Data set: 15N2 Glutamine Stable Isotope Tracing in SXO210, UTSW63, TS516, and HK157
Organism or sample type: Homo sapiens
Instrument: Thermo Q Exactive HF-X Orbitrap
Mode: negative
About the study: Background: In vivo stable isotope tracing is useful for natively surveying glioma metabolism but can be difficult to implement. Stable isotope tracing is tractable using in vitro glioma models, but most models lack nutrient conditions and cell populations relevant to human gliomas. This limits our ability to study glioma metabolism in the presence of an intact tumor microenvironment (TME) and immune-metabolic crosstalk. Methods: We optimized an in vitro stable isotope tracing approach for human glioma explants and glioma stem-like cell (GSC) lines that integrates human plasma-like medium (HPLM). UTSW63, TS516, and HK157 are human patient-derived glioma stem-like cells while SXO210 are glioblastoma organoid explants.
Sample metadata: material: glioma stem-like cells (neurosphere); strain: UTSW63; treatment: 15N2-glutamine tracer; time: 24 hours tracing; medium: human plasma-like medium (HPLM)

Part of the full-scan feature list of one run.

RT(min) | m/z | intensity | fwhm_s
1.14 | 312.299 | 1.1e5 | 11
1.14 | 297.248 | 1.0e5 | 5
1.14 | 122.024 | 9.1e4 | 17
1.14 | 794.571 | 8.5e4 | 13
1.16 | 265.157 | 5.0e5 | 10
1.16 | 255.239 | 3.9e5 | 14
1.16 | 768.555 | 2.6e5 | 18
1.16 | 248.973 | 2.2e5 | 13
1.16 | 297.147 | 2.2e5 | 14
1.16 | 495.272 | 1.8e5 | 15
1.16 | 314.030 | 1.1e5 | 15
1.16 | 283.238 | 1.1e5 | 14
1.16 | 749.532 | 1.1e5 | 17
1.16 | 255.082 | 7.1e4 | 7
1.18 | 789.548 | 7.7e5 | 17
1.18 | 702.508 | 7.5e5 | 25
1.18 | 276.069 | 4.7e5 | 10
1.18 | 835.534 | 3.9e5 | 16
1.18 | 760.514 | 2.9e5 | 15
1.18 | 269.139 | 2.0e5 | 15
1.18 | 915.597 | 1.9e5 | 10
1.18 | 353.215 | 1.9e5 | 9
1.18 | 75.009 | 1.8e5 | 42
1.18 | 301.217 | 1.8e5 | 15
1.18 | 780.591 | 1.7e5 | 17
1.18 | 239.096 | 1.3e5 | 10
1.18 | 112.040 | 1.1e5 | 13
1.18 | 913.581 | 1.1e5 | 16
1.18 | 99.045 | 9.3e4 | 8
1.20 | 142.051 | 7.5e5 | 8
1.20 | 200.173 | 4.9e5 | 13
1.20 | 213.186 | 4.1e5 | 11
1.20 | 118.004 | 3.3e5 | 173
1.20 | 107.956 | 2.5e5 | 6
1.20 | 815.564 | 1.8e5 | 15
1.20 | 186.998 | 1.1e5 | 50
1.20 | 295.228 | 1.1e5 | 13
1.20 | 765.527 | 8.2e4 | 11
1.20 | 236.105 | 7.0e4 | 32
1.22 | 251.141 | 3.9e5 | 10
1.22 | 283.256 | 3.2e5 | 14
1.22 | 714.508 | 2.4e5 | 18
1.22 | 787.533 | 2.1e5 | 14
1.22 | 839.564 | 2.1e5 | 15
1.22 | 155.071 | 1.9e5 | 14
1.22 | 83.050 | 1.5e5 | 9
1.22 | 241.054 | 1.2e5 | 9
1.22 | 256.241 | 1.1e5 | 8
1.22 | 162.982 | 1.1e5 | 13
1.22 | 255.260 | 1.0e5 | 7
1.22 | 770.570 | 1.0e5 | 16
1.22 | 725.532 | 9.3e4 | 19
1.22 | 80.965 | 8.2e4 | 13
1.22 | 687.545 | 8.1e4 | 16
1.22 | 145.015 | 7.7e4 | 16
1.22 | 207.944 | 7.6e4 | 35
1.22 | 169.087 | 6.9e4 | 35
1.24 | 221.131 | 3.9e5 | 11
1.24 | 271.228 | 2.5e5 | 18
1.24 | 143.035 | 1.0e5 | 29
1.24 | 481.257 | 1.0e5 | 16
1.24 | 834.523 | 9.0e4 | 9
1.24 | 126.031 | 6.7e4 | 14
1.26 | 255.158 | 7.7e5 | 13
1.26 | 245.936 | 7.1e5 | 8
1.26 | 185.154 | 5.3e5 | 11
1.26 | 165.979 | 4.1e5 | 8
1.26 | 580.362 | 1.8e5 | 19
1.26 | 263.047 | 1.7e5 | 5
1.26 | 261.059 | 1.2e5 | 7
1.26 | 227.165 | 9.9e4 | 9
1.26 | 241.181 | 9.7e4 | 13
1.26 | 244.137 | 9.4e4 | 10
1.26 | 193.090 | 7.6e4 | 7
1.26 | 212.004 | 6.1e4 | 31
1.28 | 255.310 | 6.1e5 | 6
1.28 | 283.354 | 3.3e5 | 9
1.28 | 283.273 | 2.0e5 | 13
1.28 | 249.059 | 1.6e5 | 9
1.28 | 291.033 | 1.5e5 | 8
1.28 | 315.254 | 1.2e5 | 18
1.28 | 463.265 | 1.1e5 | 11
1.28 | 193.026 | 1.1e5 | 35
1.28 | 113.024 | 9.7e4 | 26
1.28 | 311.272 | 9.6e4 | 10
1.28 | 377.037 | 9.5e4 | 37
1.28 | 114.019 | 9.2e4 | 30
1.28 | 113.061 | 9.1e4 | 14
1.30 | 283.176 | 3.4e5 | 3
1.30 | 716.524 | 2.3e5 | 19
1.30 | 145.050 | 1.0e5 | 23
1.31 | 158.911 | 1.5e5 | 9
1.31 | 157.999 | 1.5e5 | 56
1.31 | 506.325 | 1.1e5 | 25
1.31 | 157.050 | 7.5e4 | 30
1.31 | 581.365 | 5.7e4 | 18
1.33 | 194.010 | 5.4e5 | 54
1.33 | 227.038 | 1.1e5 | 7
1.33 | 311.269 | 7.6e4 | 10
1.33 | 127.040 | 7.5e4 | 18
1.33 | 99.045 | 6.9e4 | 8
1.33 | 283.049 | 6.3e4 | 9
1.33 | 176.010 | 6.3e4 | 11
1.35 | 212.078 | 2.7e5 | 22
1.35 | 253.144 | 2.4e5 | 14
1.35 | 209.154 | 2.4e5 | 11
1.35 | 348.275 | 2.0e5 | 25
1.35 | 160.911 | 9.9e4 | 17
1.35 | 253.123 | 9.1e4 | 8
1.35 | 253.130 | 7.5e4 | 6
1.35 | 337.236 | 6.1e4 | 7
1.35 | 137.029 | 5.8e4 | 27
1.35 | 109.040 | 4.3e4 | 8
1.37 | 197.040 | 6.8e5 | 8
1.37 | 236.078 | 3.6e5 | 11
1.37 | 188.111 | 2.1e5 | 9
1.37 | 121.999 | 1.5e5 | 51
1.37 | 213.149 | 1.5e5 | 15
1.37 | 214.025 | 1.0e5 | 40
1.37 | 102.019 | 9.6e4 | 24
1.37 | 135.045 | 8.4e4 | 14
1.37 | 127.003 | 7.7e4 | 13
1.37 | 237.124 | 7.3e4 | 24
1.39 | 114.936 | 5.7e5 | 56
1.39 | 249.032 | 4.1e5 | 8
1.39 | 116.934 | 2.7e5 | 54
1.39 | 212.015 | 2.3e5 | 29
1.39 | 151.040 | 1.6e5 | 15
1.39 | 183.004 | 7.4e4 | 8
1.39 | 236.021 | 5.9e4 | 10
1.41 | 73.018 | 7.4e4 | 33
1.41 | 186.077 | 7.4e4 | 34
1.41 | 188.010 | 6.8e4 | 23
1.41 | 155.107 | 4.5e4 | 11
1.43 | 127.003 | 9.6e4 | 8
1.43 | 109.025 | 9.5e4 | 32
1.43 | 208.065 | 8.2e4 | 27
1.43 | 383.023 | 6.7e4 | 6
1.43 | 158.989 | 4.2e4 | 8
1.45 | 181.015 | 9.0e5 | 53
1.45 | 209.094 | 6.8e5 | 9
1.45 | 121.029 | 3.6e5 | 16
1.45 | 118.981 | 1.9e5 | 8
1.45 | 199.043 | 1.5e5 | 6
1.45 | 381.028 | 1.2e5 | 11
1.45 | 173.118 | 1.1e5 | 9
1.45 | 162.019 | 9.2e4 | 11
1.45 | 141.020 | 7.9e4 | 6
1.45 | 139.007 | 7.2e4 | 22
1.45 | 329.244 | 7.0e4 | 13
1.45 | 258.029 | 6.2e4 | 8
1.45 | 111.937 | 5.9e4 | 9
1.45 | 727.548 | 5.7e4 | 8
1.45 | 124.991 | 5.7e4 | 22
1.47 | 146.024 | 2.4e5 | 10
1.47 | 299.026 | 8.2e4 | 24
1.47 | 208.055 | 7.8e4 | 38
1.47 | 120.020 | 7.4e4 | 21
1.47 | 528.309 | 5.6e4 | 13
1.47 | 846.587 | 5.2e4 | 14
1.49 | 138.019 | 5.1e5 | 8
1.49 | 248.973 | 2.6e5 | 39
1.49 | 167.994 | 2.4e5 | 55
1.49 | 379.215 | 1.1e5 | 19
1.49 | 150.002 | 1.1e5 | 15
1.49 | 229.048 | 1.1e5 | 24
1.49 | 464.314 | 1.1e5 | 40
1.49 | 204.005 | 8.2e4 | 21
1.49 | 389.265 | 7.5e4 | 16
1.49 | 699.497 | 7.0e4 | 5
1.49 | 136.044 | 4.8e4 | 25
1.49 | 385.111 | 4.3e4 | 9
1.51 | 221.082 | 6.1e5 | 9
1.51 | 376.033 | 3.8e5 | 184
1.51 | 139.999 | 3.7e5 | 183
1.51 | 96.970 | 1.6e5 | 38
1.51 | 199.134 | 1.3e5 | 26
1.51 | 277.184 | 6.2e4 | 22
1.51 | 220.037 | 5.9e4 | 22
1.51 | 222.975 | 5.3e4 | 26
1.51 | 117.055 | 4.7e4 | 14
1.52 | 143.140 | 2.0e5 | 9
1.52 | 144.002 | 9.7e4 | 18
1.52 | 223.028 | 8.8e4 | 17
1.52 | 201.113 | 7.6e4 | 13
1.54 | 121.031 | 6.3e5 | 53
1.54 | 148.999 | 3.0e5 | 175
1.54 | 212.016 | 2.3e5 | 37
1.54 | 100.004 | 2.2e5 | 41
1.54 | 165.019 | 1.8e5 | 34
1.54 | 138.941 | 1.1e5 | 39
1.54 | 167.009 | 9.0e4 | 38
1.54 | 177.092 | 7.6e4 | 13
1.54 | 99.020 | 6.5e4 | 15
1.56 | 321.220 | 1.7e5 | 31
1.56 | 329.233 | 1.3e5 | 19
1.56 | 224.034 | 1.2e5 | 33
1.56 | 342.228 | 9.6e4 | 19
1.56 | 145.114 | 5.4e4 | 6
1.56 | 212.038 | 5.2e4 | 27
1.58 | 163.015 | 6.0e4 | 19
1.58 | 142.004 | 5.5e4 | 17
1.58 | 185.057 | 4.8e4 | 27
1.60 | 197.010 | 4.4e5 | 54
1.60 | 187.134 | 4.3e5 | 10
1.60 | 186.013 | 3.0e5 | 172
1.60 | 96.977 | 2.9e5 | 52
1.60 | 270.207 | 2.9e5 | 13
1.60 | 143.071 | 1.9e5 | 14
1.60 | 198.023 | 1.5e5 | 6
1.60 | 185.118 | 1.4e5 | 24
1.60 | 114.009 | 1.3e5 | 40
1.60 | 241.039 | 1.1e5 | 30
1.60 | 213.005 | 1.1e5 | 23
1.60 | 554.346 | 1.1e5 | 30
1.60 | 196.026 | 9.2e4 | 38
1.60 | 182.019 | 8.6e4 | 34
1.60 | 215.165 | 7.9e4 | 10
1.60 | 208.997 | 7.3e4 | 19
1.60 | 122.024 | 7.1e4 | 13
1.60 | 140.986 | 6.7e4 | 16
1.60 | 176.010 | 6.4e4 | 13
1.60 | 214.145 | 6.3e4 | 11
1.60 | 141.092 | 6.2e4 | 10
1.60 | 351.038 | 6.1e4 | 18
1.60 | 171.066 | 6.0e4 | 19
1.60 | 504.309 | 5.4e4 | 19
1.60 | 451.266 | 5.3e4 | 8
1.60 | 134.996 | 4.8e4 | 18
1.62 | 179.021 | 8.1e5 | 106
1.62 | 209.029 | 1.9e5 | 54
1.62 | 125.996 | 1.0e5 | 32
1.62 | 160.911 | 8.9e4 | 8
1.62 | 159.102 | 8.6e4 | 16
1.62 | 262.095 | 5.9e4 | 10
1.62 | 137.996 | 5.9e4 | 15
1.62 | 174.509 | 5.9e4 | 24
1.62 | 164.049 | 4.3e4 | 17
1.62 | 77.014 | 3.9e4 | 11
1.64 | 329.190 | 2.1e5 | 11
1.64 | 146.966 | 1.0e5 | 16
1.64 | 192.097 | 8.8e4 | 9
1.64 | 463.766 | 6.3e4 | 8
1.64 | 212.029 | 6.3e4 | 8
1.64 | 351.033 | 6.2e4 | 6
1.64 | 503.297 | 6.0e4 | 14
1.64 | 145.050 | 5.0e4 | 6
1.64 | 398.266 | 5.0e4 | 8
1.64 | 154.966 | 3.9e4 | 8
1.66 | 206.012 | 3.8e5 | 6
1.66 | 117.034 | 1.7e5 | 10
1.68 | 98.949 | 7.7e5 | 5
1.68 | 209.003 | 4.3e5 | 156
1.68 | 74.007 | 1.6e5 | 9
1.68 | 85.999 | 1.5e5 | 30
1.68 | 132.923 | 1.3e5 | 38
1.68 | 135.975 | 9.9e4 | 40
1.68 | 171.059 | 9.8e4 | 9
1.68 | 158.911 | 9.1e4 | 14
1.68 | 85.004 | 7.9e4 | 21
1.68 | 622.307 | 7.7e4 | 13
1.68 | 135.045 | 5.7e4 | 11
1.68 | 415.094 | 5.0e4 | 7
1.68 | 481.312 | 4.4e4 | 8
1.70 | 195.079 | 7.4e5 | 7
1.70 | 166.054 | 4.4e5 | 24
1.70 | 204.019 | 4.1e5 | 155
1.70 | 180.005 | 3.0e5 | 173
1.70 | 181.035 | 1.5e5 | 38
1.70 | 355.073 | 6.8e4 | 8
1.70 | 733.502 | 6.0e4 | 11
1.72 | 502.293 | 2.1e5 | 38
1.72 | 159.971 | 2.0e5 | 5
1.72 | 479.297 | 1.4e5 | 35
1.72 | 96.009 | 1.1e5 | 11
1.72 | 192.053 | 1.1e5 | 6
1.72 | 168.103 | 9.4e4 | 7
1.72 | 126.019 | 8.8e4 | 11
1.72 | 256.191 | 7.9e4 | 8
1.72 | 141.020 | 7.0e4 | 11
1.72 | 466.284 | 6.6e4 | 18
1.72 | 88.040 | 5.9e4 | 10
1.72 | 187.513 | 5.5e4 | 14
1.72 | 289.011 | 4.8e4 | 8
1.73 | 169.015 | 4.8e5 | 205
1.73 | 255.087 | 2.9e5 | 24
1.73 | 480.309 | 1.7e5 | 38
1.73 | 212.027 | 1.6e5 | 24
1.73 | 161.994 | 1.5e5 | 48
1.73 | 126.009 | 1.1e5 | 23
1.73 | 232.924 | 1.0e5 | 19
1.73 | 74.033 | 7.2e4 | 11
1.75 | 112.985 | 8.0e5 | 5
1.75 | 165.979 | 5.9e5 | 7
1.75 | 174.007 | 3.4e5 | 38
1.75 | 165.013 | 1.9e5 | 58
1.75 | 173.957 | 1.5e5 | 18
1.75 | 245.021 | 1.0e5 | 25
1.75 | 78.959 | 1.0e5 | 6
1.75 | 129.094 | 9.1e4 | 6
1.75 | 597.304 | 7.9e4 | 10
1.77 | 452.278 | 1.8e5 | 25
1.77 | 183.102 | 8.4e4 | 7
1.79 | 232.037 | 3.7e5 | 188
1.79 | 94.998 | 1.9e5 | 22
1.79 | 129.019 | 1.2e5 | 8
1.79 | 77.630 | 7.5e4 | 9
1.81 | 238.858 | 4.9e5 | 7
1.81 | 160.010 | 3.7e5 | 40
1.81 | 621.304 | 3.1e5 | 14
1.81 | 145.087 | 2.0e5 | 8
1.81 | 120.035 | 1.9e5 | 48
1.81 | 197.048 | 1.8e5 | 9
1.81 | 137.018 | 1.7e5 | 54
1.81 | 300.890 | 1.7e5 | 9
1.81 | 99.207 | 1.5e5 | 6
1.81 | 156.998 | 1.4e5 | 21
1.81 | 84.951 | 1.3e5 | 6
1.81 | 523.287 | 1.3e5 | 13
1.81 | 135.915 | 1.2e5 | 46
1.81 | 436.283 | 1.0e5 | 15
1.81 | 77.585 | 8.2e4 | 10
1.83 | 236.861 | 8.5e5 | 6
1.83 | 102.950 | 8.1e5 | 7
1.83 | 100.940 | 6.1e5 | 6
1.83 | 222.884 | 5.9e5 | 7
1.83 | 82.954 | 4.9e5 | 8
1.83 | 224.826 | 4.9e5 | 8
1.83 | 145.999 | 2.7e5 | 8
1.83 | 212.079 | 2.5e5 | 22
1.83 | 94.997 | 1.6e5 | 37
1.83 | 497.167 | 1.5e5 | 18
1.83 | 98.691 | 1.5e5 | 7
1.83 | 476.278 | 1.2e5 | 15
1.83 | 252.016 | 1.0e5 | 72
1.83 | 136.943 | 9.9e4 | 42
1.83 | 79.957 | 8.7e4 | 15
1.83 | 503.296 | 8.7e4 | 8
1.83 | 77.642 | 7.9e4 | 8
1.83 | 183.012 | 7.8e4 | 14
1.83 | 92.025 | 7.7e4 | 33
1.85 | 249.078 | 3.7e5 | 8
1.85 | 110.007 | 2.8e5 | 38
1.85 | 133.004 | 2.1e5 | 48
1.85 | 210.064 | 2.0e5 | 11
1.85 | 500.278 | 1.8e5 | 32
1.85 | 182.521 | 1.3e5 | 11
1.85 | 198.905 | 1.3e5 | 5
1.85 | 141.937 | 1.0e5 | 45
1.85 | 716.523 | 9.8e4 | 8
1.85 | 77.014 | 8.7e4 | 11
1.87 | 224.824 | 3.1e5 | 14
1.87 | 450.262 | 3.1e5 | 18
1.87 | 121.004 | 2.6e5 | 16
1.87 | 423.331 | 1.5e5 | 10
1.87 | 554.346 | 1.2e5 | 7
1.87 | 135.974 | 1.1e5 | 43
1.87 | 619.289 | 1.0e5 | 21
1.87 | 111.008 | 9.4e4 | 56
1.89 | 199.007 | 8.5e5 | 6
1.89 | 478.293 | 5.3e5 | 33
1.89 | 93.009 | 5.3e5 | 157
1.89 | 272.032 | 3.5e5 | 15
1.89 | 391.285 | 3.4e5 | 10
1.89 | 139.938 | 3.3e5 | 51
1.89 | 522.283 | 3.2e5 | 16
1.89 | 149.994 | 2.9e5 | 174
1.89 | 188.951 | 2.3e5 | 5
1.89 | 153.020 | 2.0e5 | 46
1.89 | 125.996 | 1.9e5 | 5
1.89 | 85.029 | 1.7e5 | 74
1.89 | 156.001 | 1.5e5 | 38
1.89 | 174.509 | 1.4e5 | 7
1.89 | 744.555 | 9.1e4 | 7
1.89 | 242.070 | 8.7e4 | 11
1.89 | 122.023 | 8.2e4 | 9
1.90 | 163.076 | 8.2e5 | 5
1.90 | 234.064 | 3.4e5 | 8
1.90 | 127.999 | 2.2e5 | 16
1.90 | 181.063 | 2.1e5 | 5
1.90 | 599.320 | 1.6e5 | 17
1.90 | 93.034 | 1.4e5 | 6
1.90 | 524.299 | 1.3e5 | 15
1.90 | 154.087 | 1.2e5 | 6
1.90 | 114.009 | 1.2e5 | 77
1.90 | 127.015 | 1.1e5 | 29
1.90 | 120.020 | 9.5e4 | 7
1.90 | 176.010 | 8.5e4 | 8
1.90 | 108.983 | 7.5e4 | 10
1.90 | 159.066 | 6.9e4 | 7
1.90 | 109.026 | 6.6e4 | 8
1.92 | 217.026 | 8.1e5 | 9
1.92 | 241.084 | 5.3e5 | 5
1.92 | 157.087 | 5.0e5 | 7
1.92 | 190.016 | 4.3e5 | 9
1.92 | 109.942 | 1.9e5 | 35
1.92 | 424.247 | 1.6e5 | 15
1.92 | 203.056 | 1.5e5 | 8
1.92 | 183.102 | 1.4e5 | 6
1.92 | 247.072 | 1.4e5 | 13
